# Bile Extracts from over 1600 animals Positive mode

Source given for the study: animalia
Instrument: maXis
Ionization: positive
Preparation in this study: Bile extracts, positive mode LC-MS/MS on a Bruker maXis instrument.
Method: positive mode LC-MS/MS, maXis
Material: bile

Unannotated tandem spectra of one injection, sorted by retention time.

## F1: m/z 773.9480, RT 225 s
	126.0171;2.32
	161.1298;2.04
	199.1451;2.18
	337.2515;8.83
	382.2031;3.14
	462.2652;100.00
	463.2692;29.22
	464.2697;9.23
	480.2772;12.88
	481.2792;3.32
	498.2863;4.58

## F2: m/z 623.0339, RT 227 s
	213.2049;13.48
	287.9459;3.79
	289.9430;7.26
	290.9260;4.51
	291.9354;4.23
	331.9536;10.17
	333.9491;4.22
	351.9588;7.89
	353.9545;3.90
	393.9701;22.67
	395.9680;3.93
	413.9781;13.64
	415.9718;13.21
	455.9869;19.28
	457.9796;6.11
	462.2672;4.02
	475.9960;21.66
	477.9891;38.62
	478.9720;4.59
	540.0057;96.64
	541.0072;13.23
	558.0177;33.56
	559.0186;4.92
	623.0320;100.00

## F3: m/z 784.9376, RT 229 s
	148.0004;5.82
	199.1413;2.13
	208.0657;2.27
	268.1673;4.19
	337.2500;9.03
	382.2057;4.30
	462.2658;100.00
	463.2724;29.13
	464.2667;4.69
	465.2635;2.26
	478.2600;3.47
	480.2769;12.45
	481.2686;2.50
	484.2527;17.18
	485.2605;6.02
	498.2972;5.39
	499.2818;2.27
	502.2586;11.54
	503.2612;3.55
	504.2630;2.16
	520.2625;11.46
	521.2790;3.84
	538.2771;53.66
	539.2822;14.89
	540.2727;5.87

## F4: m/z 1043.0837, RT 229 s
	337.2533;3.28
	460.2539;6.40
	461.2591;2.56
	462.1624;2.87
	462.2660;100.00
	463.2697;24.72
	464.2621;8.41
	465.2657;2.62
	477.2640;2.48
	478.2631;3.17
	479.2690;2.45
	480.2782;12.70
	481.2897;3.50
	496.2613;3.04
	498.2935;8.90
	499.2956;3.72
	512.2408;2.45
	512.2747;3.42
	514.2844;2.66
	516.2875;3.20
	520.2729;6.05
	530.2806;3.63
	532.2964;3.74
	538.2798;47.68
	539.2869;15.99
	540.2885;5.47
	995.5880;2.52
	1031.5981;2.65

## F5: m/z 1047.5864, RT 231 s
	335.2375;11.20
	337.2488;6.41
	448.2528;12.54
	460.2509;42.46
	461.2517;15.25
	462.2660;64.55
	463.2694;17.97
	464.2682;5.41
	466.2570;7.02
	478.2610;100.00
	479.2606;26.90
	480.2761;57.47
	481.2806;17.49
	482.2710;5.62
	484.2706;10.00
	494.2547;6.71
	496.2728;63.43
	497.2781;18.30
	498.2790;13.44
	502.2870;7.79
	512.2641;9.89
	513.2642;5.64
	514.2818;48.83
	515.2839;16.37
	516.2937;9.75
	532.2932;27.76
	533.2982;9.04
	538.2792;7.10

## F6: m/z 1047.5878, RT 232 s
	307.2413;2.53
	335.2379;2.68
	460.2508;8.15
	461.2549;2.48
	462.2658;15.03
	463.2691;4.21
	478.2610;100.00
	479.2642;28.66
	480.2660;11.88
	481.2708;2.28
	496.2716;45.53
	497.2742;14.01
	498.2768;4.98
	514.2821;36.11
	515.2855;10.48
	516.2825;4.09
	532.2945;16.02
	533.2961;4.69

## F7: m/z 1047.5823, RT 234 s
	126.0193;2.57
	307.2385;3.23
	335.2342;5.13
	336.2389;2.47
	337.2489;2.61
	353.2454;3.85
	397.3054;2.82
	460.2478;7.80
	461.2528;3.00
	462.2654;22.30
	463.2650;4.62
	464.2221;2.72
	464.2762;9.44
	465.2790;3.06
	478.2610;100.00
	479.2650;32.32
	480.2687;14.79
	481.2829;4.10
	496.2737;51.27
	497.2792;16.64
	498.2812;5.24
	499.2906;2.13
	514.2822;36.08
	515.2833;11.54
	516.2894;3.90
	532.3005;10.24
	533.2901;2.29
	536.2689;2.52

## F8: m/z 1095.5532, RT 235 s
	126.0171;3.78
	208.0614;3.44
	335.2376;4.54
	337.2497;4.49
	450.2684;4.16
	460.2487;16.32
	461.2538;5.26
	462.2651;45.34
	463.2718;12.05
	464.2806;100.00
	465.2837;28.37
	466.2823;7.39
	478.2598;37.13
	479.2630;10.60
	480.2745;46.75
	481.2792;14.18
	482.2891;26.81
	483.2887;6.35
	496.2723;22.83
	497.2730;6.44
	498.2887;26.03
	499.2947;5.91
	500.2975;10.38
	504.2850;4.11
	514.2817;10.95
	515.2808;4.25
	516.2996;12.01
	1015.5965;4.75

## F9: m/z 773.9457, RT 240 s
	319.2407;2.94
	337.2505;15.16
	338.2541;3.99
	462.2657;100.00
	463.2693;30.32
	464.2672;8.83
	480.2760;44.63
	481.2801;13.29
	482.2779;3.84
	498.2869;29.37
	499.2904;8.69
	500.2890;2.82
	516.2972;11.45
	517.3008;3.61

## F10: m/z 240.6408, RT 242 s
	105.0635;12.22
	107.0786;8.83
	108.0070;16.52
	119.0797;11.86
	121.0953;10.25
	126.0167;100.00
	131.0799;9.38
	133.0987;12.59
	135.1118;9.73
	145.0972;23.90
	147.1143;19.30
	149.1287;10.72
	157.0937;8.06
	159.1130;19.19
	161.1293;24.40
	169.1001;8.42
	171.1141;7.56
	173.1275;13.78
	175.1472;7.39
	183.1129;8.25
	185.1264;8.17
	199.1465;16.98
	201.1592;11.44
	209.1321;8.04
	211.1447;8.31
	213.1566;12.18
	225.1626;9.19
	237.1647;6.96

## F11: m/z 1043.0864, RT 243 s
	337.2452;6.69
	462.2654;74.07
	463.2682;19.21
	464.2684;6.92
	478.2644;4.24
	480.2760;100.00
	481.2811;30.54
	482.2771;11.13
	483.2806;2.91
	498.2867;90.92
	499.2877;22.46
	500.2891;7.71
	514.2909;2.99
	516.2979;64.84
	517.3019;20.12
	518.3001;6.82
	520.2684;6.03
	521.2711;3.70
	532.2950;2.53
	533.3220;7.37
	538.2806;99.95
	539.2836;33.62
	540.2790;11.48
	541.2819;2.60
	1031.5927;34.69
	1032.5992;21.73
	1033.5984;9.21
	1034.5824;3.68

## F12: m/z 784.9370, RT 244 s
	126.0144;2.67
	208.0618;2.85
	319.2336;3.83
	337.2492;23.25
	338.2520;3.39
	395.2501;2.35
	413.2615;3.23
	462.1567;2.70
	462.2656;91.75
	463.2661;24.15
	464.2664;9.97
	478.2647;3.26
	480.2765;84.47
	481.2801;23.23
	482.2829;7.98
	484.2430;3.76
	498.2856;22.35
	499.2864;6.66
	500.2853;2.91
	502.2590;7.51
	516.2971;12.81
	517.2961;4.56
	520.2712;24.91
	521.2779;7.07
	538.2801;100.00
	539.2094;3.74
	539.2845;26.25
	540.2847;8.78

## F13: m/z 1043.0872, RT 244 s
	337.2507;6.27
	462.2669;63.04
	463.2703;21.78
	464.2699;6.20
	478.2670;3.34
	480.2763;100.00
	481.2805;33.91
	482.2832;7.19
	483.2731;2.83
	496.2682;3.23
	498.2850;79.35
	499.2885;25.37
	500.2878;7.60
	516.2999;83.25
	517.2236;3.03
	517.3044;24.15
	518.3014;8.24
	520.2736;5.41
	533.3241;4.99
	534.3234;2.19
	538.2810;79.54
	539.2807;22.83
	540.2798;12.94
	1013.5816;3.33
	1031.5942;24.46
	1032.5981;15.28
	1033.6011;6.69
	1034.6132;3.64

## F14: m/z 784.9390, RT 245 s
	126.0179;2.74
	208.0623;5.98
	337.2523;15.97
	338.2585;6.37
	413.2628;4.43
	462.2665;64.40
	463.2698;23.03
	464.2653;5.61
	478.2413;4.10
	480.2779;100.00
	481.2821;25.00
	482.2730;8.81
	483.2699;2.38
	498.2859;22.27
	499.2979;7.35
	502.2562;10.06
	503.2540;2.40
	516.2994;15.45
	517.2959;4.61
	520.2196;7.31
	520.2655;27.03
	521.2771;6.06
	522.2739;3.34
	538.1478;2.44
	538.2814;84.96
	539.2854;30.47
	540.2853;10.33
	541.2710;2.28

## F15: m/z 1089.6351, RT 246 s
	238.0723;19.58
	253.1928;7.95
	255.2084;14.32
	266.1035;8.65
	271.2042;12.31
	377.2818;4.61
	395.2939;15.47
	396.2963;4.54
	413.3036;9.91
	462.2666;10.67
	480.2773;13.32
	481.2801;4.42
	498.2862;6.07
	502.2975;40.89
	503.3003;13.57
	516.2974;5.41
	520.3074;39.09
	521.3124;13.61
	538.3181;39.06
	539.3229;12.98
	540.3232;4.03
	556.3294;69.24
	557.3329;22.77
	558.3315;7.04
	574.3395;100.00
	575.3434;29.88
	576.3416;9.87
	964.6191;4.13

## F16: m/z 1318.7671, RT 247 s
	461.2798;4.48
	462.2586;9.12
	479.2856;4.10
	480.2777;33.47
	481.2834;9.44
	482.2776;5.20
	498.2895;26.25
	499.2927;9.81
	502.3020;5.13
	516.3026;21.96
	517.3025;10.76
	518.3038;4.30
	520.3063;6.34
	538.3225;6.95
	556.3285;27.44
	557.3323;11.68
	574.3403;100.00
	575.3427;31.81
	576.3351;11.75
	946.5945;7.17
	947.6063;5.54
	964.6179;5.43
	965.6212;5.33
	995.5922;5.27
	1013.5807;9.12
	1014.5823;4.76
	1015.5885;4.65
	1031.5941;4.96

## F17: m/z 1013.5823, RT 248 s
	337.2501;6.00
	339.2652;2.62
	462.2660;43.46
	463.2697;12.41
	464.2810;100.00
	465.2851;27.25
	466.2839;7.31
	480.2757;27.37
	481.2809;6.63
	482.2906;17.47
	483.2932;5.04
	498.2876;11.37
	499.2865;3.22
	500.3020;4.32
	504.2736;2.89
	516.2985;4.27
	522.2849;7.10
	523.2882;2.66

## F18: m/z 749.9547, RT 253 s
	201.1617;2.15
	339.2687;3.58
	464.2813;100.00
	465.2839;30.08
	466.2816;8.90
	482.2917;11.11
	483.2952;3.32
	500.3054;2.19

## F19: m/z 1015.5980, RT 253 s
	208.0629;2.87
	337.2514;6.80
	338.2550;2.66
	339.2661;2.06
	462.2664;52.59
	463.2710;17.21
	464.2813;100.00
	465.2856;30.79
	466.2786;7.83
	467.2849;2.04
	480.2758;38.99
	481.2807;10.37
	482.2902;17.57
	483.2953;5.35
	484.3006;2.22
	486.2620;3.14
	498.2866;12.74
	499.2886;3.81
	500.2998;4.30
	504.2777;4.51
	505.2787;2.55
	516.2987;5.13
	517.3058;2.76
	522.2865;11.85
	523.2892;5.52
	524.2872;2.60
	965.5040;2.17

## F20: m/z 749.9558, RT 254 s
	201.1618;2.20
	339.2663;3.59
	464.2814;100.00
	465.2842;31.74
	466.2850;8.80
	467.2848;2.22
	482.2906;12.18
	483.2947;3.47

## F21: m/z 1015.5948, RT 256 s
	126.0177;2.88
	208.0612;2.68
	337.2501;7.23
	339.2688;2.23
	462.2658;38.43
	463.2687;11.38
	464.2822;100.00
	465.2865;34.38
	466.2825;11.07
	480.2760;30.00
	481.2781;8.30
	482.2899;17.32
	483.2968;5.59
	484.2974;2.18
	486.2642;4.50
	498.2884;9.94
	499.2940;2.37
	500.3023;4.59
	504.2728;6.27
	505.2628;2.24
	516.2908;3.50
	522.2861;17.65
	523.2928;9.34
	524.2873;3.90
	965.5107;2.06

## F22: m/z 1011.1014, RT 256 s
	462.2676;10.25
	463.2685;3.57
	464.2816;100.00
	465.2863;31.67
	466.2814;10.70
	467.2910;2.23
	480.2767;18.82
	481.2784;4.32
	482.2918;42.09
	483.2977;12.23
	484.2881;4.27
	498.2840;12.25
	499.2867;2.55
	500.3041;16.02
	501.3022;4.89
	504.2751;5.46
	516.2963;8.36
	517.3033;2.75
	522.2840;50.93
	523.2857;16.46
	524.2851;5.25
	999.6015;7.78
	1000.6082;5.83

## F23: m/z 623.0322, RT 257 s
	245.9357;4.06
	269.9340;4.25
	287.9460;3.72
	289.9418;7.58
	290.9248;4.42
	291.9371;4.58
	311.9479;4.03
	329.9509;3.93
	331.9529;12.76
	333.9520;3.78
	351.9590;8.05
	353.9541;4.60
	373.9618;4.54
	393.9676;21.90
	395.9706;3.48
	411.9774;3.58
	413.9742;13.15
	415.9732;11.44
	455.9867;22.85
	457.9839;6.09
	475.9937;23.22
	477.9882;39.32
	478.9909;6.04
	540.0061;100.00
	541.0089;11.23
	558.0168;33.20
	559.0198;4.06
	623.0325;98.18

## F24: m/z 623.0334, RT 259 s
	269.9341;3.55
	287.9424;3.70
	289.9417;6.41
	290.9268;4.55
	291.9347;3.45
	311.9427;4.46
	331.9501;11.91
	333.9483;4.27
	351.9606;7.13
	353.9502;4.73
	393.9696;16.83
	413.9742;14.54
	415.9699;13.08
	455.9889;19.13
	457.9854;7.46
	475.9941;19.46
	477.9897;35.78
	478.9882;4.73
	540.0053;100.00
	541.0087;11.54
	558.0173;30.34
	559.0226;4.33
	623.0319;90.97

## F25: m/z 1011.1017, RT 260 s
	462.2682;12.89
	464.2820;100.00
	465.2835;30.91
	466.2784;7.65
	467.2781;2.80
	480.2750;11.88
	481.2798;2.57
	482.2921;44.60
	483.2957;16.43
	484.2920;3.84
	486.2694;2.35
	498.2897;9.49
	499.2936;2.71
	500.3049;19.56
	501.3017;6.76
	502.3036;2.08
	504.2781;6.88
	505.2788;2.21
	516.3017;6.07
	522.2848;69.09
	523.2894;21.42
	524.2911;6.73
	999.6072;7.55
	1000.6062;6.16
	1001.6069;3.63

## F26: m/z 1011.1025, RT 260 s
	462.2666;8.28
	463.2739;2.77
	464.2819;100.00
	465.2842;29.10
	466.2848;9.32
	480.2794;9.56
	481.2813;2.27
	482.1925;2.63
	482.2947;39.43
	483.2968;12.73
	484.2885;3.74
	486.2685;2.13
	498.2835;7.30
	500.3017;14.32
	501.3031;4.81
	504.2770;7.51
	505.2781;2.90
	516.3006;5.19
	522.2855;67.53
	523.2860;18.16
	524.2864;7.06
	999.6014;7.24
	1000.6054;5.11
	1001.6254;2.49

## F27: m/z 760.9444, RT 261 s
	148.0001;3.14
	208.0619;2.48
	339.2682;4.33
	462.2663;6.71
	464.2813;100.00
	465.2862;35.38
	466.2787;6.47
	467.2871;2.69
	480.2748;3.02
	482.2922;16.61
	483.2927;5.23
	486.2638;23.55
	487.2694;7.71
	500.3035;3.44
	504.1765;2.11
	504.2735;21.70
	505.2818;7.29
	522.2831;45.51
	523.2912;15.58
	524.2968;3.19

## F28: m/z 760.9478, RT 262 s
	126.0167;3.02
	148.0005;3.70
	339.2698;3.02
	462.2645;5.33
	464.2815;100.00
	465.2850;29.66
	466.2794;6.83
	480.2844;2.89
	482.2917;12.73
	483.2991;4.66
	486.2639;23.17
	487.2680;7.89
	488.2605;3.04
	500.3018;2.60
	504.2754;25.12
	505.2786;7.29
	506.2666;3.37
	522.2855;46.88
	523.2874;15.08
	524.2832;4.18

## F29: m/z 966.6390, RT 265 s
	208.0627;2.28
	339.2658;2.61
	395.2914;14.55
	396.2965;5.09
	464.2811;100.00
	465.2847;31.49
	466.2807;9.37
	482.2920;14.40
	483.2944;4.27
	500.3024;2.88

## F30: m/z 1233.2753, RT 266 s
	330.8989;4.57
	413.6806;4.98
	447.3020;7.15
	448.3308;5.11
	464.1848;11.17
	464.2840;100.00
	465.1217;5.29
	465.2827;40.77
	466.2756;18.20
	476.2475;4.57
	482.1981;4.32
	482.2914;58.79
	483.2386;8.23
	483.2950;29.42
	484.2749;8.59
	500.2274;6.67
	500.3036;45.78
	501.3081;20.06
	502.3115;7.51
	981.6259;6.37
	982.5150;4.14
	982.5921;5.29
	999.6127;40.48
	1000.5836;20.12
	1001.5669;11.53
	1001.6264;16.64
	1002.6178;7.57
	1003.5986;4.39

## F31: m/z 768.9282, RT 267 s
	161.1365;2.16
	201.1589;4.01
	208.0593;3.57
	215.1835;5.13
	302.1388;2.57
	339.2689;5.75
	382.1998;2.05
	464.1285;2.06
	464.1742;4.46
	464.2823;100.00
	465.2827;31.74
	466.2861;9.11
	482.2910;10.38
	483.2961;4.65
	486.2632;3.66
	487.2603;2.96
	500.3009;2.53
	502.1779;3.69
	502.2296;7.16
	503.2331;2.83
	504.2775;4.61
	520.2454;2.66
	522.2844;13.46
	523.2807;2.34

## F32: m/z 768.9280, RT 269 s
	126.0182;3.50
	175.1518;2.25
	208.0587;4.11
	215.1764;4.24
	288.1307;2.63
	339.2708;6.54
	464.1525;3.61
	464.2816;100.00
	465.2827;32.52
	466.2784;10.33
	467.2852;2.33
	482.2909;9.67
	483.2417;2.40
	483.2883;4.02
	486.2703;2.96
	500.3019;3.04
	502.2230;4.80
	504.2460;2.90
	504.2793;4.63
	522.2825;16.02
	523.2550;3.35
	523.2958;3.31

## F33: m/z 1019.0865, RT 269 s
	462.2660;10.27
	463.2626;4.81
	464.2812;100.00
	465.1939;3.23
	465.2858;30.93
	466.2820;10.06
	467.2859;2.31
	480.2779;9.71
	481.2773;4.24
	482.2938;40.11
	483.2921;13.12
	484.2813;3.95
	498.2865;6.83
	499.2833;2.37
	500.3008;16.28
	501.3093;4.61
	504.2714;3.55
	516.2939;4.66
	517.3013;2.39
	522.2876;40.48
	523.2939;9.39
	524.2976;2.77
	538.2590;3.17
	965.5201;3.22
	981.5906;2.22
	999.6021;4.53
	1000.6201;2.20
	1001.5168;2.57

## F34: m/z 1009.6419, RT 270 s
	456.3103;9.88
	457.3137;3.79
	462.2691;4.52
	464.2821;100.00
	465.2841;33.74
	466.2805;9.89
	467.2833;2.85
	474.3191;16.92
	475.3264;4.38
	480.2659;4.65
	482.2910;37.62
	483.2958;13.73
	484.2903;4.00
	492.3293;14.34
	493.3319;3.80
	498.2839;4.26
	500.3038;18.64
	501.3033;5.60
	504.2746;8.53
	505.2812;3.04
	510.3419;27.78
	511.3441;8.54
	516.2996;3.46
	522.2844;82.86
	523.2894;25.51
	524.2907;6.49
	999.6014;9.67
	1000.6070;5.80

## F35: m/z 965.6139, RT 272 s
	126.0203;3.35
	319.2366;3.54
	337.2491;22.99
	338.2523;7.10
	393.2749;4.71
	394.2775;3.45
	410.4070;2.51
	411.2851;3.21
	412.2828;100.00
	413.2869;30.42
	414.2784;4.93
	429.2936;2.95
	430.2924;79.54
	431.2968;22.06
	432.3040;4.98
	448.3011;27.59
	449.3079;9.34
	464.2802;66.60
	465.2829;21.81
	466.3099;27.17
	467.2520;2.45
	467.2969;5.36
	482.2917;7.25
	483.2890;2.56

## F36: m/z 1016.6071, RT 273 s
	462.2669;13.60
	463.2715;3.46
	464.2820;100.00
	465.2855;30.83
	466.2858;9.66
	467.2876;2.57
	480.2785;10.78
	481.2778;2.15
	482.2933;41.41
	483.2964;14.81
	484.2932;3.50
	498.2882;9.72
	499.2970;3.16
	500.2336;2.61
	500.3002;16.48
	501.3048;5.14
	504.2702;2.02
	516.2985;6.48
	517.3025;2.20
	522.2840;23.40
	523.2870;8.94
	524.2885;3.57
	965.5056;2.45
	999.5930;4.51
	1000.6050;3.46
	1001.5317;2.88
	1001.5768;2.41

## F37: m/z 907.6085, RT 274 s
	319.2446;2.47
	320.2347;2.11
	337.2512;24.63
	338.2514;4.72
	339.2686;3.05
	354.2773;79.54
	355.2735;27.56
	356.2822;5.39
	372.2868;55.32
	373.2937;16.47
	390.2951;14.59
	391.3025;4.74
	408.3084;30.20
	409.3162;8.92
	410.4084;83.50
	411.4119;16.65
	464.2809;100.00
	465.2870;28.83
	466.2791;4.84
	482.2936;14.07
	483.2959;2.99
	500.3048;2.17

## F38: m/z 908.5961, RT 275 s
	126.0174;3.13
	201.1559;3.61
	208.0596;3.12
	319.2378;2.07
	337.2535;3.86
	339.2665;5.72
	354.2776;12.55
	355.2639;20.54
	356.2652;4.30
	372.2867;10.75
	373.2921;3.12
	390.3032;2.82
	408.3015;3.10
	410.4082;30.62
	411.4161;7.60
	464.2823;100.00
	465.2021;2.17
	465.2822;32.71
	466.2831;8.99
	482.2906;11.15
	483.2869;2.45
	500.3058;2.51

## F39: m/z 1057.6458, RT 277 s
	238.0717;5.67
	248.0954;5.44
	250.1073;4.05
	255.2112;3.06
	316.1545;4.13
	379.2974;6.79
	397.3056;11.62
	398.3134;4.29
	464.2820;68.41
	465.2842;23.93
	466.2885;5.69
	482.2928;12.87
	483.2980;5.10
	500.3104;4.18
	502.2953;6.09
	504.3123;100.00
	505.3145;38.87
	506.3185;6.78
	520.3066;4.15
	521.3063;3.55
	522.3243;39.70
	523.3301;15.32
	540.3342;53.27
	541.3377;13.82
	542.3333;6.27
	558.3464;9.54
	559.3589;3.51
	560.3431;3.11

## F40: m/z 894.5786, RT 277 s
	201.1590;4.88
	208.0502;2.84
	208.0675;3.27
	302.1290;2.06
	339.2645;6.49
	396.3944;3.45
	464.1570;2.52
	464.2828;100.00
	465.2850;37.55
	466.2820;9.51
	467.2786;2.54
	482.2934;11.54
	483.2957;2.76
	500.3033;2.11

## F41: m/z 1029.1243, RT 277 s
	464.2823;100.00
	465.2173;2.34
	465.2870;26.93
	466.2825;9.37
	482.2908;44.80
	483.2950;13.44
	484.2912;3.42
	500.3011;16.99
	501.3011;4.72
	502.3120;3.46
	504.3104;15.23
	505.3210;7.94
	506.3069;2.22
	520.2990;3.10
	522.3177;13.90
	523.3279;4.54
	540.3339;32.23
	541.3357;10.60
	542.3402;4.21
	558.3471;14.56
	559.3508;6.70
	625.3257;2.69
	932.6358;4.50
	999.5975;10.53
	1000.6115;5.31
	1001.5872;2.25

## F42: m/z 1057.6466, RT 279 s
	126.0182;3.00
	238.0721;6.29
	248.0944;5.34
	250.1058;2.57
	255.2111;3.19
	302.1432;2.75
	316.1543;6.77
	379.2963;7.48
	397.3081;9.66
	398.3116;2.75
	464.2807;44.26
	465.2841;13.26
	482.2923;13.38
	483.2942;5.33
	500.3056;4.47
	502.2966;4.23
	504.3115;100.00
	505.3173;29.57
	506.3135;8.50
	520.3038;4.22
	522.3233;38.09
	523.3316;12.45
	524.3201;2.96
	540.3353;48.19
	541.3386;17.98
	542.3400;5.07
	558.3472;12.14
	559.3471;3.88

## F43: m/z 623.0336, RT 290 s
	267.9385;3.61
	269.9349;4.82
	287.9460;4.97
	289.9453;7.58
	290.9289;3.88
	291.9405;3.99
	311.9487;3.95
	329.9590;4.80
	331.9527;10.99
	333.9517;3.84
	351.9573;9.33
	353.9581;5.77
	391.9739;4.36
	393.9691;23.41
	395.9695;4.69
	413.9756;14.23
	415.9727;15.03
	455.9857;23.54
	457.9823;4.90
	475.9933;25.89
	477.9898;38.35
	478.9906;6.07
	540.0062;97.22
	541.0108;12.58
	558.0165;36.61
	559.0154;3.99
	623.0317;100.00

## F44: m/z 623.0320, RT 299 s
	125.9867;4.84
	287.9486;5.10
	289.9391;6.84
	290.9204;3.92
	291.9403;4.61
	329.9628;3.94
	331.9541;12.45
	351.9593;10.48
	352.9444;4.61
	353.9538;6.02
	373.9632;6.09
	393.9680;18.03
	395.9673;5.04
	413.9789;13.55
	415.9707;10.66
	416.9539;3.81
	455.9891;21.74
	457.9795;7.06
	475.9943;24.01
	477.9898;42.55
	478.9850;4.34
	491.3185;7.75
	492.3178;4.34
	540.0057;100.00
	541.0071;10.78
	558.0168;31.31
	559.0123;4.17
	623.0325;99.31

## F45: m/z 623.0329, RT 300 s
	152.0282;5.23
	183.9997;4.84
	204.9724;4.71
	287.9423;3.73
	289.9438;3.78
	290.9290;4.55
	309.9491;4.23
	311.9488;5.06
	331.9523;9.06
	351.9560;7.88
	353.9537;5.22
	373.9669;5.22
	393.9694;22.67
	395.9654;4.55
	411.9816;4.07
	413.9771;14.38
	415.9717;14.27
	455.9877;20.21
	457.9849;5.99
	475.9952;21.22
	477.9892;37.18
	478.9888;5.38
	491.3109;8.35
	540.0067;100.00
	541.0038;12.94
	558.0130;29.74
	559.0204;4.12
	623.0325;93.79

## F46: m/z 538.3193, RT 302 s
	104.1031;10.14
	126.0167;9.63
	133.0960;3.88
	145.0968;5.61
	147.1138;6.09
	148.0022;4.37
	157.1005;4.21
	159.1129;8.21
	161.1317;4.19
	175.1492;3.81
	184.0710;100.00
	185.0745;7.51
	187.1395;4.36
	189.1642;3.85
	199.1443;4.95
	201.1591;9.17
	211.1464;4.82
	213.1578;4.12
	215.1767;11.07
	236.0569;13.18
	269.1913;5.51
	321.2552;11.25
	340.1549;3.62
	395.2919;4.82
	439.3174;4.16
	457.3290;3.77
	502.3004;8.75
	520.3237;8.53

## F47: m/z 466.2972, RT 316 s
	107.0797;22.81
	109.0957;16.20
	121.0981;17.42
	126.0175;85.21
	135.1136;24.15
	145.0974;23.47
	147.1128;22.49
	149.1290;18.02
	159.1165;19.40
	161.1284;18.88
	163.1454;24.35
	173.1278;15.28
	175.1436;15.87
	177.1219;27.08
	184.0697;100.00
	189.1594;26.59
	197.1259;17.11
	201.1588;21.15
	203.1780;19.75
	208.0626;27.78
	213.1614;16.76
	215.1771;35.38
	253.1950;17.70
	323.2721;37.43
	341.2783;27.83
	395.2944;20.21
	413.3004;27.12
	466.2987;23.63

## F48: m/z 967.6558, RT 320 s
	143.1029;5.22
	253.1915;3.01
	255.2065;2.42
	271.2029;3.57
	365.3182;30.27
	366.3213;7.90
	379.2966;8.81
	380.3011;3.23
	383.2499;2.27
	383.3277;36.62
	384.3303;10.80
	397.3080;46.14
	398.3120;12.18
	399.3186;2.64
	401.3411;11.55
	402.3432;3.78
	415.1926;2.05
	415.3189;100.00
	416.3210;28.47
	417.3258;5.37
	433.3289;6.61
	463.2872;36.50
	464.2874;10.60
	465.2871;3.26
	481.2961;29.76
	482.3022;8.92
	483.3019;2.53

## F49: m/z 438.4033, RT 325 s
	100.1058;16.89
	101.1125;1.66
	105.0680;1.09
	107.0818;1.29
	115.0808;1.93
	116.0672;1.80
	139.1205;2.54
	157.1357;2.61
	158.0910;5.79
	175.1157;6.71
	252.2653;3.12
	280.2675;1.30
	308.2958;1.44
	321.2679;1.19
	365.3418;2.72
	366.3598;1.30
	378.3003;1.68
	393.1658;1.11
	393.3459;54.15
	394.3504;10.72
	395.3521;1.92
	438.4033;100.00

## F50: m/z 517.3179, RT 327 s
	126.0152;13.24
	127.1064;13.89
	146.9781;16.49
	147.1112;11.41
	149.1277;12.27
	159.1112;12.20
	161.1291;30.62
	175.1449;24.79
	184.0695;62.11
	189.1612;14.23
	199.1476;12.20
	201.1584;25.59
	203.1761;15.00
	213.1580;12.15
	215.1786;22.73
	227.1760;12.56
	229.1927;13.59
	255.2101;21.62
	257.2238;14.03
	311.2540;21.72
	365.3171;49.83
	366.3241;21.19
	383.3310;100.00
	384.3331;26.56
	401.3394;29.86
	463.2840;47.90
	464.2871;20.17
	465.2889;11.53

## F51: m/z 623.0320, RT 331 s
	125.9871;4.92
	204.9747;5.28
	247.9345;6.38
	269.9378;4.56
	287.9471;4.91
	289.9432;7.27
	290.9272;3.84
	309.9434;4.17
	311.9446;4.76
	329.9570;4.61
	331.9521;11.72
	351.9583;8.72
	353.9583;4.45
	354.9418;4.81
	371.9658;5.03
	373.9608;5.56
	393.9690;17.28
	413.9765;16.34
	415.9748;15.28
	455.9855;22.73
	457.9823;6.49
	475.9932;22.07
	477.9903;39.40
	478.9860;5.63
	540.0066;100.00
	541.0107;10.13
	558.0176;37.65
	623.0317;85.04
